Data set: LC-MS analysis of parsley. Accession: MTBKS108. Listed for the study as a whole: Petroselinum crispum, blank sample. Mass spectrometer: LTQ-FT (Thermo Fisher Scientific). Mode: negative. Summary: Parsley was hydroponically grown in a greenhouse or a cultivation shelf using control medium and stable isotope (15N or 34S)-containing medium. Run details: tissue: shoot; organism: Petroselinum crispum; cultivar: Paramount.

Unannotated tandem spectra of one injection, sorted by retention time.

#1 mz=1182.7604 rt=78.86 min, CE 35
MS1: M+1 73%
Mz: [1086.620, 1152.240]
ab: [100, 65]

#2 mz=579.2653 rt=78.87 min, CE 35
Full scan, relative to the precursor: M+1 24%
Mz: [226.994, 301.121, 560.986, 533.273, 285.186, 424.489, 277.221, 498.321, 353.385, 483.095, 521.404, 381.134, 300.049, 319.221, 445.041, 492.821, 534.449, 515.801, 522.007, 245.926, 225.044, 563.563, 452.963]
ab: [100, 85, 16, 11, 10, 9, 8, 6, 5, 4, 4, 4, 4, 4, 4, 4, 4, 4, 4, 3, 3, 3, 3]

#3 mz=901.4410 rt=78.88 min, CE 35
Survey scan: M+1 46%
Mz: [701.091, 813.923, 854.563, 605.494, 299.336, 784.294, 716.759, 877.857, 867.767, 883.432, 865.451, 857.493, 720.689, 839.173, 599.494, 829.735, 680.858, 385.051, 380.839, 783.670, 707.831, 755.461, 724.643]
ab: [100, 52, 48, 47, 45, 44, 43, 41, 40, 35, 32, 28, 26, 26, 24, 21, 20, 20, 17, 17, 15, 15, 12]

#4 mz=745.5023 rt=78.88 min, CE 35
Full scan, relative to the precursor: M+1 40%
Mz: [279.269, 255.225, 280.250, 682.133, 509.355, 256.310, 489.800, 510.241, 508.192, 611.197, 416.404, 278.199, 521.339, 626.153, 631.037, 507.114, 709.944, 490.573, 717.962, 391.269, 683.451, 672.649, 392.278, 484.493, 506.201, 441.227, 700.091, 731.806]
ab: [100, 75, 57, 32, 24, 23, 18, 14, 11, 9, 8, 7, 7, 6, 6, 6, 5, 5, 5, 4, 4, 4, 4, 3, 3, 3, 3, 3]

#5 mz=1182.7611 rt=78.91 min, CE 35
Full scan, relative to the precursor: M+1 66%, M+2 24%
Mz: [845.125, 496.225, 1159.149, 854.529]
ab: [100, 40, 27, 23]

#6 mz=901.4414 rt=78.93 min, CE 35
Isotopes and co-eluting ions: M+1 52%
Mz: [857.685, 649.078, 829.217, 490.541, 817.104, 813.336, 860.979, 746.409, 841.355, 731.530, 783.414, 820.818, 745.369, 854.978, 570.588, 827.509, 367.313, 728.875, 883.372, 809.489, 869.444]
ab: [100, 76, 74, 66, 44, 44, 35, 33, 31, 30, 29, 28, 27, 26, 24, 22, 22, 19, 17, 15, 15]

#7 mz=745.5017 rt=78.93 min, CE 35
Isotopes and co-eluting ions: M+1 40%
Mz: [255.279, 279.313, 682.098, 280.306, 510.388, 509.342, 415.303, 508.421, 490.312, 507.192, 645.152, 700.081, 681.293, 572.173, 416.833, 712.494, 403.223, 710.256, 391.207, 700.888, 729.095, 483.534, 626.960, 716.355, 400.438, 728.031, 659.670, 488.996]
ab: [100, 87, 52, 48, 40, 36, 31, 19, 19, 17, 16, 16, 13, 13, 12, 11, 11, 10, 9, 8, 8, 6, 6, 5, 5, 5, 4, 4]

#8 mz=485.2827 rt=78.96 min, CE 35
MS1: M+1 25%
Mz: [469.296, 470.362, 421.343, 280.151, 429.287, 428.253, 422.444, 427.347, 471.417, 256.253, 413.348, 430.352, 281.098, 455.270, 467.438, 255.272, 386.359, 414.247]
ab: [100, 64, 51, 45, 37, 24, 11, 9, 9, 8, 7, 7, 6, 6, 4, 4, 3, 3]

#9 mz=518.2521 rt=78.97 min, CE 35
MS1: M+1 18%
Mz: [431.202, 153.045, 500.548, 482.173]
ab: [100, 6, 6, 5]

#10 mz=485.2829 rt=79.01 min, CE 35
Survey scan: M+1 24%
Mz: [469.337, 470.309, 280.145, 421.387, 429.266, 428.278, 471.295, 422.429, 430.321, 256.294, 413.314, 427.249, 281.174, 455.375, 467.229, 386.298]
ab: [100, 66, 49, 43, 34, 26, 11, 11, 8, 7, 6, 6, 5, 5, 5, 3]

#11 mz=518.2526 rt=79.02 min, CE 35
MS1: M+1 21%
Mz: [431.180, 152.879, 482.263, 501.390, 472.172]
ab: [100, 8, 5, 3, 3]

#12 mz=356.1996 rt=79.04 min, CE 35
Mz: [338.234, 214.163, 205.124, 341.257, 328.083, 188.146, 189.179, 312.285, 220.230, 339.124, 241.169, 135.099, 213.000, 271.993, 298.989, 281.062, 310.292, 340.351, 165.089, 317.881, 311.138, 229.153, 313.336, 244.255, 336.335, 215.116, 136.094, 327.127]
ab: [100, 54, 38, 31, 28, 21, 19, 18, 18, 16, 12, 11, 11, 10, 9, 8, 7, 7, 6, 6, 5, 5, 5, 5, 5, 5, 5, 4]

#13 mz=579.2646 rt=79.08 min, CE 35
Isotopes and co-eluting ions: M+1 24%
Mz: [227.108, 301.149, 533.086, 535.369, 561.110, 492.940, 208.895, 299.110, 513.079, 390.735, 563.303, 530.777, 277.169, 255.923, 517.539, 459.133, 341.021, 230.973, 319.154, 515.449, 509.975, 521.353, 191.108, 454.150, 487.378, 268.134, 347.080, 522.057]
ab: [100, 68, 35, 32, 24, 19, 17, 15, 14, 11, 11, 9, 8, 7, 7, 6, 6, 6, 6, 5, 5, 5, 5, 5, 4, 4, 4, 4]

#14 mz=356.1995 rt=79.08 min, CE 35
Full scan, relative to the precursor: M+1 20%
Mz: [338.282, 214.113, 341.271, 312.137, 189.088, 188.229, 212.849, 219.264, 328.247, 340.420, 220.197, 205.073, 202.174, 243.276, 339.320, 272.151, 187.186, 215.213, 137.127, 294.348, 298.679, 150.039, 310.220, 218.121, 342.111, 229.291]
ab: [100, 79, 25, 23, 19, 16, 16, 16, 14, 12, 12, 12, 11, 9, 8, 8, 7, 6, 6, 6, 6, 5, 5, 5, 5, 4]

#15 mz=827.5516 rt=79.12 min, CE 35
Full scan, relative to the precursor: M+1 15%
Mz: [767.417, 766.628, 762.875, 765.297, 781.383, 809.617, 768.029, 665.426, 595.465]
ab: [100, 25, 11, 10, 5, 4, 4, 4, 3]

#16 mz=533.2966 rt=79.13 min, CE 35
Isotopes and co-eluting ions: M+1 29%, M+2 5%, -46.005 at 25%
Mz: [487.115, 251.302, 486.488, 515.156, 253.156, 501.266, 473.467, 516.270, 496.291, 449.135, 287.160, 489.584]
ab: [100, 47, 15, 9, 8, 5, 4, 3, 3, 3, 3, 3]

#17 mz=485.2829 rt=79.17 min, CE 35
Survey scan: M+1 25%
Mz: [470.348, 471.337, 422.371, 429.336, 280.179, 281.210, 469.408, 430.302, 428.239, 421.356, 456.349, 450.371, 472.238, 414.259, 423.297, 413.174, 448.285, 387.143]
ab: [100, 50, 46, 34, 33, 29, 25, 21, 12, 7, 4, 4, 4, 4, 4, 4, 3, 3]

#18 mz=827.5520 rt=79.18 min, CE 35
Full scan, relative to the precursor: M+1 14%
Mz: [767.586, 766.866, 762.959, 764.682, 765.846]
ab: [100, 27, 11, 9, 8]

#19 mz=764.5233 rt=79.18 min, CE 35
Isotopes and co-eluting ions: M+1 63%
Mz: [279.340, 277.326, 502.447, 504.309, 484.711, 478.205, 521.251]
ab: [100, 73, 17, 13, 6, 4, 3]

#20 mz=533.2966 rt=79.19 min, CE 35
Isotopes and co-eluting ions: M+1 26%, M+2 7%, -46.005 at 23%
Mz: [487.097, 253.140, 514.889, 234.984, 497.395, 501.212, 515.532, 516.325, 457.005]
ab: [100, 10, 6, 6, 5, 5, 5, 5, 3]

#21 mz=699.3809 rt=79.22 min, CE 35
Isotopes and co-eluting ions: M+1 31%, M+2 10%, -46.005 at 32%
Mz: [653.354, 652.666, 397.161, 681.407, 279.296, 431.326]
ab: [100, 28, 7, 6, 3, 3]

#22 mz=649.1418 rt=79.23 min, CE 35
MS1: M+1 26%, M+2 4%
Mz: [605.236, 603.206, 517.125, 631.147, 630.158]
ab: [100, 12, 11, 8, 4]

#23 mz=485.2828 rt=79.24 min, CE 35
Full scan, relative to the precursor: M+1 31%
Mz: [470.297, 471.393, 422.424, 430.294, 281.264, 280.091, 429.321, 469.546, 428.360, 421.412, 423.425, 472.364, 387.409, 450.195, 413.274, 431.314, 455.453]
ab: [100, 58, 50, 30, 30, 29, 24, 20, 17, 12, 7, 6, 5, 4, 4, 4, 4]

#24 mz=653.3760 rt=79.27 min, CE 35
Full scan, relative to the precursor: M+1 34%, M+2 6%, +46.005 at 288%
Mz: [397.199, 415.252, 305.175, 235.064, 287.198, 255.287]
ab: [100, 41, 6, 5, 4, 3]

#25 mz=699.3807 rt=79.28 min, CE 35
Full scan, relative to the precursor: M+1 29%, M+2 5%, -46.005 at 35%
Mz: [654.336, 653.582, 682.142, 467.254, 636.410, 681.446, 321.220, 397.259, 682.950, 416.318, 398.158, 584.612]
ab: [100, 44, 7, 6, 5, 4, 3, 3, 3, 3, 3, 3]

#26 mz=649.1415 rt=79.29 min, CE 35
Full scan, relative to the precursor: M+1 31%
Mz: [605.308, 602.792, 631.257, 603.543, 607.307, 588.916]
ab: [100, 7, 6, 5, 4, 4]

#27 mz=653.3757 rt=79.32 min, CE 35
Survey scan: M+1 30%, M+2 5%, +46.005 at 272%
Mz: [397.208, 415.272, 235.125, 305.113, 287.146]
ab: [100, 40, 8, 6, 6]

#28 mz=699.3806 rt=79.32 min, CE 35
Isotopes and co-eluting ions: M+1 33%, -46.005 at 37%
Mz: [654.276, 653.229, 681.292, 682.323, 467.353, 397.156]
ab: [100, 32, 12, 9, 9, 4]

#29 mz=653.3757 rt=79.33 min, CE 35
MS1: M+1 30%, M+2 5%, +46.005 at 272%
Mz: [397.212, 398.261, 416.172, 415.239, 235.156, 305.237, 287.102, 306.148, 636.145, 608.276, 253.176]
ab: [100, 74, 32, 26, 7, 5, 5, 5, 4, 4, 3]

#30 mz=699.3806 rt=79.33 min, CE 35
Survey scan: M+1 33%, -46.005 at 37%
Mz: [655.171, 654.020, 683.293, 681.101, 281.144, 657.157, 681.939, 685.356, 547.009, 616.909, 627.023]
ab: [100, 17, 14, 9, 7, 6, 5, 4, 4, 3, 3]

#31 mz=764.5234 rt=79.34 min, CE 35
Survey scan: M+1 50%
Mz: [279.278, 277.329, 504.358, 502.372, 718.282, 690.282]
ab: [100, 59, 12, 10, 4, 3]

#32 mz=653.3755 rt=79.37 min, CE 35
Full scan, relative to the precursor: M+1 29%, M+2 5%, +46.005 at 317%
Mz: [397.172, 398.129, 415.128, 416.251, 235.140, 305.027, 306.039]
ab: [100, 74, 32, 28, 7, 5, 3]

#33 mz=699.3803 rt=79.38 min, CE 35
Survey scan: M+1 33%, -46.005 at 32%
Mz: [655.329, 654.646, 682.884, 680.724, 684.637, 399.152, 667.513, 683.797, 247.293, 685.686, 620.314, 450.406, 639.892, 449.159, 349.138, 294.343, 669.184, 617.179, 279.281, 633.913, 210.204, 509.232, 469.335, 296.885]
ab: [100, 55, 32, 11, 10, 10, 10, 8, 7, 7, 6, 6, 6, 5, 5, 4, 4, 4, 4, 4, 4, 4, 3, 3]

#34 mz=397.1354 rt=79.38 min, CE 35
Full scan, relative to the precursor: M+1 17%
Mz: [235.110, 379.162, 361.201, 305.253, 323.065, 353.285, 287.102, 277.188, 178.955, 253.207, 143.050, 161.105, 351.271, 118.846, 124.927, 282.955, 221.229, 148.826, 262.983, 245.055, 217.093, 354.909, 237.245, 334.965, 139.181, 133.082, 264.311, 208.980]
ab: [100, 45, 37, 30, 29, 26, 18, 17, 13, 13, 11, 11, 9, 9, 9, 8, 8, 6, 6, 6, 5, 5, 5, 4, 3, 3, 3, 3]

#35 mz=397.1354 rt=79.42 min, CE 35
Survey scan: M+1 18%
Mz: [235.158, 379.312, 361.269, 323.192, 305.153, 276.982, 161.051, 287.222, 179.010, 221.173, 253.136, 217.058, 353.403, 124.970, 378.215, 263.203, 142.939, 199.154, 245.084, 118.903, 130.919, 181.127, 355.174, 237.146, 157.009, 191.195, 283.176, 112.939]
ab: [100, 62, 60, 45, 39, 35, 24, 23, 17, 17, 15, 14, 14, 13, 10, 9, 8, 8, 8, 6, 6, 5, 5, 5, 4, 4, 4, 4]

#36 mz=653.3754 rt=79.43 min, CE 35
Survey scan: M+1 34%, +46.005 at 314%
Mz: [399.219, 398.202, 417.278, 397.200, 415.312, 416.202, 636.576, 637.232, 306.187, 236.127, 305.006, 235.151, 513.679, 287.052, 289.120, 285.332, 404.947, 611.809, 447.156, 287.987, 509.296]
ab: [100, 76, 51, 46, 28, 26, 10, 10, 9, 6, 5, 5, 5, 5, 4, 4, 4, 3, 3, 3, 3]

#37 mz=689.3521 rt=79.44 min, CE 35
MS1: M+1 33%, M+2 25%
Mz: [397.231, 653.148, 415.237, 581.041, 305.165, 671.284, 642.663]
ab: [100, 66, 30, 6, 5, 3, 3]

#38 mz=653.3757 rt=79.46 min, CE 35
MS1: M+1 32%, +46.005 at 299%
Mz: [399.222, 397.261, 398.123, 416.210, 417.262, 415.129, 637.405, 305.165, 235.137, 237.168, 287.143, 289.049, 306.221, 563.524, 611.383]
ab: [100, 81, 75, 44, 34, 11, 7, 6, 5, 5, 5, 4, 4, 4, 3]

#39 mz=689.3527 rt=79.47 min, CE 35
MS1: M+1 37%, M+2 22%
Mz: [397.236, 653.094, 415.245, 581.010, 605.093, 287.128, 642.497, 643.327, 305.306, 361.334, 253.261, 280.064]
ab: [100, 58, 26, 11, 8, 7, 6, 5, 4, 3, 3, 3]

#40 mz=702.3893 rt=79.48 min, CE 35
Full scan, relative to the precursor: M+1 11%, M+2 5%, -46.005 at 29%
Mz: [656.241, 684.382, 464.157, 655.274, 683.259, 524.343, 685.476, 629.113, 631.480, 298.310, 447.275, 598.477, 343.037, 255.316, 658.288, 425.777, 654.104, 398.327, 399.145, 642.163, 428.076, 634.129, 333.066, 295.326, 267.279, 400.341, 540.977, 449.673]
ab: [100, 27, 26, 17, 15, 14, 12, 12, 12, 11, 10, 10, 9, 8, 8, 8, 7, 7, 7, 7, 6, 6, 6, 6, 6, 6, 4, 4]

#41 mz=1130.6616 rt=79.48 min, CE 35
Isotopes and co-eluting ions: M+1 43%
Mz: [748.343, 1001.491, 1068.643, 1041.360, 476.340, 968.665, 1014.017, 993.401, 1112.556, 591.027, 1094.080, 735.676]
ab: [100, 94, 56, 49, 43, 41, 29, 23, 23, 21, 18, 16]

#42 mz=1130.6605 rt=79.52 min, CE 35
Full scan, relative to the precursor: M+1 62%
Mz: [802.294, 857.421, 370.188, 1113.547, 1068.711, 1067.074, 821.271, 849.588, 1112.706, 1085.663, 1076.809]
ab: [100, 51, 37, 33, 28, 27, 23, 22, 21, 18, 15]

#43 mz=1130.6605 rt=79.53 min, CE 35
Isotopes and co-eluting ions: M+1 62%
Mz: [1109.665, 805.399, 1095.781, 1113.808, 933.479]
ab: [100, 46, 45, 36, 14]

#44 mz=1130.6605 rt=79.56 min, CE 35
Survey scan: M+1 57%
Mz: [1002.037]
ab: [100]

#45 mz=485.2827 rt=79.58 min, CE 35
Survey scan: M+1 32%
Mz: [469.319, 470.323, 280.219, 421.343, 429.296, 428.260, 422.354, 471.365, 281.287, 413.229, 427.225, 430.304, 455.238, 386.213, 467.274, 256.290]
ab: [100, 54, 45, 38, 32, 25, 16, 11, 9, 7, 7, 6, 5, 5, 4, 3]

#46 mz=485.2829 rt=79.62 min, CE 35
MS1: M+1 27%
Mz: [469.262, 470.328, 421.367, 280.142, 429.304, 428.242, 471.466, 422.400, 430.335, 455.215, 427.387, 413.322, 281.158, 467.259, 386.337]
ab: [100, 73, 46, 43, 34, 27, 12, 12, 11, 10, 8, 6, 6, 4, 3]

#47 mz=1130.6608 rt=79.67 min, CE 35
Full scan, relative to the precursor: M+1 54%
Mz: [927.873, 406.410, 516.341, 597.322]
ab: [100, 39, 22, 20]

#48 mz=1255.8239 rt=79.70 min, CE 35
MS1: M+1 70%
Mz: [476.262, 1146.202, 1201.537, 793.444, 1203.319, 1211.570, 1208.813]
ab: [100, 44, 43, 17, 15, 11, 10]

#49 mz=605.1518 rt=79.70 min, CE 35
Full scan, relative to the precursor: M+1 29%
Mz: [269.041, 563.151, 545.228, 473.174, 443.110]
ab: [100, 71, 32, 30, 12]

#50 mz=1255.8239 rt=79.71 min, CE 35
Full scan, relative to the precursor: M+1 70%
Mz: [476.335]
ab: [100]

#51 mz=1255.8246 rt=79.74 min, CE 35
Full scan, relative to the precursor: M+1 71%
Mz: [476.314, 1237.641, 1167.707, 867.305, 1139.112]
ab: [100, 30, 26, 25, 13]
